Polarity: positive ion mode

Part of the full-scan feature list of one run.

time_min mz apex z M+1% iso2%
14.93 540.545 7.1e1 - - -
14.93 551.537 5.7e1 - - -
14.93 554.471 5.5e1 - - -
14.93 435.367 5.1e1 - - -
14.93 660.644 4.6e1 - - -
14.93 576.553 1.1e2 - - -
14.93 542.448 1.0e2 - - -
14.93 584.498 7.4e1 - - -
14.93 529.447 6.9e1 - - -
14.93 602.560 6.7e1 - - -
14.93 616.579 6.5e1 - - -
14.93 445.340 5.8e1 - - -
14.93 539.535 5.4e1 - - -
14.94 438.400 1.4e2 - - -
14.94 410.361 1.1e2 - - -
14.94 560.522 9.6e1 1 58 -
14.94 563.530 7.4e1 - - -
14.94 485.390 6.0e1 - - -
14.94 475.406 4.5e1 - - -
14.94 664.670 4.4e1 - - -
14.94 555.465 3.9e1 - - -
14.95 658.510 8.8e1 - - -
14.95 630.591 6.2e1 - - -
14.95 428.425 5.8e1 - - -
14.95 659.524 5.4e1 - - -
14.95 605.591 4.7e1 - - -
14.95 461.395 3.8e1 - - -
14.96 606.600 9.1e1 - - -
14.96 646.618 7.4e1 1 51 -
14.96 596.604 6.7e1 - - -
14.96 635.623 5.1e1 - - -
14.96 672.518 4.1e1 - - -
14.97 526.434 1.0e2 - - -
14.97 462.412 8.5e1 - - -
14.97 426.402 5.6e1 - - -
14.97 605.579 5.5e1 - - -
14.97 500.432 5.5e1 - - -
14.97 485.504 4.2e1 - - -
14.97 149.959 3.9e1 - - -
14.98 456.458 1.2e2 - - -
14.98 568.578 8.3e1 - - -
14.98 436.390 7.7e1 - - -
14.98 618.592 7.7e1 1 63 -
14.98 503.433 7.0e1 - - -
14.98 463.414 5.7e1 - - -
14.98 451.406 5.6e1 - - -
14.98 624.634 5.4e1 - - -
14.98 703.542 4.0e1 - - -
14.98 562.536 1.2e2 1 59 -
14.98 561.508 6.5e1 - - -
14.98 565.550 6.4e1 - - -
14.98 559.500 5.8e1 - - -
14.98 684.618 5.2e1 - - -
14.98 585.503 4.7e1 - - -
14.98 790.594 4.3e1 - - -
14.99 469.462 9.4e1 - - -
14.99 526.541 6.8e1 - - -
14.99 599.501 6.6e1 - - -
14.99 102.131 6.0e1 - - -
14.99 662.653 5.4e1 - - -
14.99 412.392 4.9e1 - - -
14.99 541.561 3.9e1 - - -
15.00 182.970 1.5e2 - - -
15.00 614.499 1.3e2 - - -
15.00 505.461 1.0e2 - - -
15.00 702.537 8.3e1 - - -
15.00 571.482 8.0e1 - - -
15.00 549.529 7.4e1 - - -
15.00 603.558 5.5e1 - - -
15.01 512.418 8.7e1 - - -
15.01 426.407 7.4e1 1 40 -
15.01 582.600 6.1e1 - - -
15.01 640.580 4.6e1 - - -
15.01 241.893 4.6e1 - - -
15.02 556.469 1.2e2 - - -
15.02 537.523 7.6e1 - - -
15.02 549.520 7.2e1 - - -
15.02 448.393 6.1e1 - - -
15.02 672.635 4.7e1 - - -
15.02 633.619 3.8e1 - - -
15.03 182.972 1.6e2 - - -
15.03 530.475 1.2e2 - - -
15.03 519.476 9.4e1 - - -
15.03 598.504 9.0e1 - - -
15.03 554.566 8.3e1 - - -
15.03 540.450 7.7e1 - - -
15.03 636.640 7.5e1 - - -
15.03 449.389 5.1e1 - - -
15.03 690.684 3.9e1 - - -
15.04 542.455 1.3e2 - - -
15.04 576.543 1.2e2 - - -
15.04 535.508 9.1e1 - - -
15.04 474.408 6.6e1 - - -
15.04 437.386 5.7e1 - - -
15.04 256.923 4.8e1 - - -
15.04 489.345 4.0e1 - - -
15.04 552.548 1.4e2 - - -
15.04 495.477 1.4e2 - - -
15.04 588.544 8.4e1 - - -
15.04 503.443 7.7e1 - - -
